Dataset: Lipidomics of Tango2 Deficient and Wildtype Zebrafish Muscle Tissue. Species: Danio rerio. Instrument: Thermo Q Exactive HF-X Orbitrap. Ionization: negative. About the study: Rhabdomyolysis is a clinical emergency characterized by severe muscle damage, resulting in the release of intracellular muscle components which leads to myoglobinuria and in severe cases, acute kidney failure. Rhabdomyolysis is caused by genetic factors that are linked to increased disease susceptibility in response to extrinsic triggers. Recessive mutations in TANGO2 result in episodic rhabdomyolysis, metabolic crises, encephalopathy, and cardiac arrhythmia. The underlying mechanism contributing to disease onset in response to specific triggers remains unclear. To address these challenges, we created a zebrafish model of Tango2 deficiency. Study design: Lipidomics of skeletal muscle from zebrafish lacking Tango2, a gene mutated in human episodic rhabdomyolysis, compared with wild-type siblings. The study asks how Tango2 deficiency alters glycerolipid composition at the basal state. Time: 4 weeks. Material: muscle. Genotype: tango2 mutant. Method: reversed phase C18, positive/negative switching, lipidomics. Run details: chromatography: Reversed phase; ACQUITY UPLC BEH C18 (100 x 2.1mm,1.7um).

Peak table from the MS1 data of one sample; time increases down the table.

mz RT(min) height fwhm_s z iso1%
474.1165 7.41 1.1e6 11 - -
810.4891 7.41 8.6e5 8 1 53
712.4603 7.41 8.0e5 8 1 48
579.5014 7.41 7.7e5 11 - -
455.1464 7.41 7.4e5 8 - -
717.4533 7.41 7.2e5 10 1 44
523.4745 7.41 7.0e5 12 1 37
463.1476 7.41 7.0e5 8 - -
460.1460 7.41 6.9e5 7 - -
409.2057 7.41 6.4e5 8 - -
425.2583 7.41 6.2e5 11 - -
479.4476 7.41 5.6e5 12 - -
563.5059 7.41 5.6e5 11 - -
382.1824 7.41 5.5e5 8 - -
381.1957 7.41 5.3e5 5 - -
730.2748 7.41 4.8e5 7 - -
479.4115 7.41 4.4e5 14 - -
651.5585 7.41 4.2e5 7 - -
411.3485 7.41 3.8e5 5 - -
732.2723 7.41 3.7e5 5 - -
846.0831 7.41 3.5e5 33 - -
399.1849 7.41 3.4e5 7 - -
752.4921 7.41 3.0e5 5 - -
323.0125 7.41 2.6e5 11 - -
298.9936 7.41 2.2e5 33 - -
535.4747 7.44 3.0e6 7 1 37
470.1226 7.44 2.9e6 11 1 23
745.6124 7.44 1.4e6 8 - -
469.4271 7.44 1.1e6 8 - -
736.4943 7.44 1.1e6 18 1 41
762.6031 7.44 8.5e5 12 - -
763.6099 7.44 6.9e5 11 - -
564.3998 7.44 6.2e5 11 - -
839.4907 7.44 5.4e5 11 1 48
553.4851 7.44 5.3e5 10 - -
621.5482 7.44 5.2e5 8 - -
565.4856 7.44 5.0e5 11 - -
837.5077 7.44 4.9e5 5 - -
609.5121 7.44 4.8e5 12 - -
485.2800 7.44 4.5e5 10 - -
717.6110 7.44 4.3e5 10 - -
505.4642 7.44 3.7e5 5 - -
455.1716 7.44 3.3e5 5 - -
888.0645 7.44 2.5e5 11 - -
756.4623 7.46 9.2e5 11 - -
620.3086 7.46 9.2e5 8 - -
496.1037 7.46 4.6e5 19 - -
795.5057 7.46 4.2e5 14 - -
297.2438 7.46 2.1e5 14 - -
201.8020 7.48 1.2e6 26 - -
862.5929 7.48 9.5e5 21 - -
622.3061 7.48 5.8e5 8 - -
259.8162 7.48 4.9e5 25 - -
493.1127 7.48 2.2e5 15 - -
481.2029 7.51 5.4e5 12 - -
223.8394 7.51 3.4e5 26 - -
471.0252 7.51 2.3e5 32 - -
808.5160 7.53 7.7e5 11 1 58
923.5088 7.53 4.6e5 43 1 70
748.4957 7.53 4.6e5 15 - -
560.0425 7.53 3.2e5 38 - -
921.1721 7.53 2.6e5 12 - -
919.4766 7.53 2.4e5 18 - -
903.5062 7.55 2.9e6 15 1 56
863.5119 7.55 8.1e5 12 - -
367.0347 7.55 3.2e5 57 - -
1765.9580 7.55 3.0e5 36 - -
235.9261 7.55 2.4e5 23 - -
263.8897 7.55 2.3e5 14 - -
321.8142 7.57 2.7e5 14 - -
644.4580 7.60 8.1e5 10 1 38
261.8925 7.60 2.8e5 25 - -
440.9968 7.60 2.2e5 21 - -
868.5234 7.62 8.3e5 8 1 37
860.5043 7.62 5.6e5 8 - -
887.5218 7.62 3.1e5 6 - -
436.0280 7.62 3.0e5 30 - -
405.0161 7.62 2.8e5 27 - -
827.4755 7.64 5.0e5 11 - -
669.0538 7.64 2.9e5 14 - -
365.0032 7.64 2.8e5 19 - -
225.7985 7.64 2.8e5 14 - -
361.0091 7.64 2.5e5 21 - -
479.4480 7.67 1.1e6 11 1 33
696.2443 7.67 6.0e5 8 - -
851.1066 7.67 3.2e5 27 - -
301.6890 7.67 3.1e5 18 - -
855.4964 7.67 2.2e5 10 - -
434.0264 7.69 2.4e5 32 - -
460.1548 7.69 2.3e5 18 - -
852.4858 7.71 2.1e6 22 - -
815.4905 7.71 1.4e6 10 1 41
698.2418 7.71 4.9e5 10 1 39
539.0322 7.71 2.6e5 23 - -
535.4014 7.74 3.9e5 8 - -
888.0658 7.74 3.3e5 14 - -
519.0263 7.74 2.3e5 12 - -
409.3124 7.76 2.1e6 7 1 27
953.5230 7.76 1.2e6 10 1 57
817.5044 7.76 1.1e6 10 1 47
858.5328 7.76 6.7e5 8 1 54
854.5369 7.76 5.0e5 8 - -
681.4977 7.78 5.4e5 12 - -
549.4903 7.78 4.6e5 8 - -
620.4591 7.78 3.3e5 8 - -
862.5411 7.78 2.4e5 10 - -
844.5763 7.78 2.4e5 12 - -
929.5215 7.81 2.7e6 8 1 58
829.4904 7.81 1.7e6 21 1 48
863.5263 7.81 1.7e6 11 - -
836.5025 7.81 1.6e6 8 1 56
914.5186 7.81 8.9e5 8 1 68
1648.0690 7.81 6.1e5 6 1 108
669.0523 7.81 3.9e5 23 - -
207.1390 7.83 4.7e5 11 - -
743.4695 7.83 3.4e5 5 - -
834.5311 7.83 2.7e5 11 - -
373.0103 7.83 2.5e5 26 - -
811.5806 7.83 2.4e5 12 - -
246.9999 7.83 2.3e5 26 - -
769.5336 7.85 5.5e5 8 1 45
846.0836 7.85 3.4e5 5 - -
320.9967 7.85 3.2e5 32 - -
218.8841 7.85 2.6e5 7 - -
795.5481 7.87 1.4e6 8 1 46
770.5014 7.87 1.2e6 12 1 55
509.4585 7.87 1.0e6 11 1 38
710.4785 7.87 6.1e5 10 1 55
850.4670 7.87 3.6e5 5 - -
712.4949 7.90 5.1e5 11 - -
501.0162 7.90 3.9e5 42 - -
863.6204 7.90 3.8e5 11 - -
865.5039 7.92 1.8e6 10 1 67
572.3319 7.92 1.4e6 8 1 31
218.8913 7.92 1.3e6 14 - -
828.4851 7.92 5.3e5 24 - -
608.3088 7.92 4.8e5 10 - -
370.9935 7.92 4.4e5 86 - -
206.9726 7.92 3.3e5 11 - -
461.0033 7.92 3.0e5 34 - -
385.0100 7.92 2.8e5 12 - -
839.0912 7.92 2.5e5 27 - -
602.4477 7.94 8.8e5 9 1 44
837.0918 7.94 2.8e5 18 - -
736.4944 7.96 2.8e6 12 1 42
812.5010 7.96 1.5e6 8 1 54
839.5225 7.96 1.1e6 12 1 41
362.2377 7.96 5.3e5 8 - -
277.2175 7.96 4.7e5 7 - -
936.5155 7.96 4.2e5 14 - -
893.5370 7.96 4.1e5 10 - -
1365.9830 7.96 3.1e5 8 - -
341.0031 7.96 2.9e5 47 - -
567.5008 7.96 2.7e5 11 - -
1656.0326 7.99 2.6e6 8 1 104
1600.0677 7.99 1.2e6 7 1 127
1674.0817 7.99 1.2e6 8 1 114
741.4745 7.99 8.9e5 10 1 38
890.5209 7.99 8.6e5 12 - -
481.4273 7.99 5.5e5 11 - -
228.9896 7.99 2.4e5 22 - -
473.2839 8.01 1.6e6 24 1 35
487.1834 8.01 1.1e6 266 1 31
593.5168 8.01 8.7e5 11 - -
964.5359 8.01 7.3e5 10 - -
1678.0161 8.01 6.9e5 11 1 97
715.6157 8.01 2.7e5 10 - -
1730.0486 8.03 1.6e6 7 1 101
738.5099 8.03 1.4e6 11 1 47
719.4681 8.03 7.0e5 10 1 40
913.5373 8.03 6.9e5 11 - -
701.5860 8.03 5.7e5 12 - -
832.4959 8.03 5.1e5 7 - -
891.3933 8.03 3.9e5 14 - -
921.1728 8.03 2.9e5 19 - -
247.0001 8.03 2.4e5 11 - -
1758.0066 8.06 1.5e6 10 1 102
590.4474 8.06 1.2e6 8 - -
1779.9897 8.06 7.6e5 10 1 78
826.4667 8.06 5.3e5 5 - -
864.5290 8.06 5.1e5 11 - -
1087.4182 8.06 4.4e5 10 - -
981.4312 8.06 4.2e5 16 1 94
977.4247 8.06 4.2e5 11 - -
878.9726 8.06 3.6e5 8 - -
471.0253 8.06 2.5e5 8 - -
344.9971 8.06 2.5e5 15 - -
884.5084 8.08 2.6e6 14 1 56
604.4636 8.08 1.0e6 10 1 37
916.4566 8.08 8.3e5 14 1 48
978.4265 8.08 6.5e5 16 1 75
963.4749 8.08 6.1e5 7 - -
962.4514 8.08 4.9e5 11 - -
826.5621 8.08 4.6e5 8 - -
594.5192 8.08 4.4e5 14 - -
1023.4247 8.08 4.0e5 12 1 67
367.0184 8.08 3.7e5 26 - -
420.9905 8.08 2.7e5 8 - -
297.2435 8.08 2.4e5 5 - -
876.5426 8.10 1.5e6 9 1 46
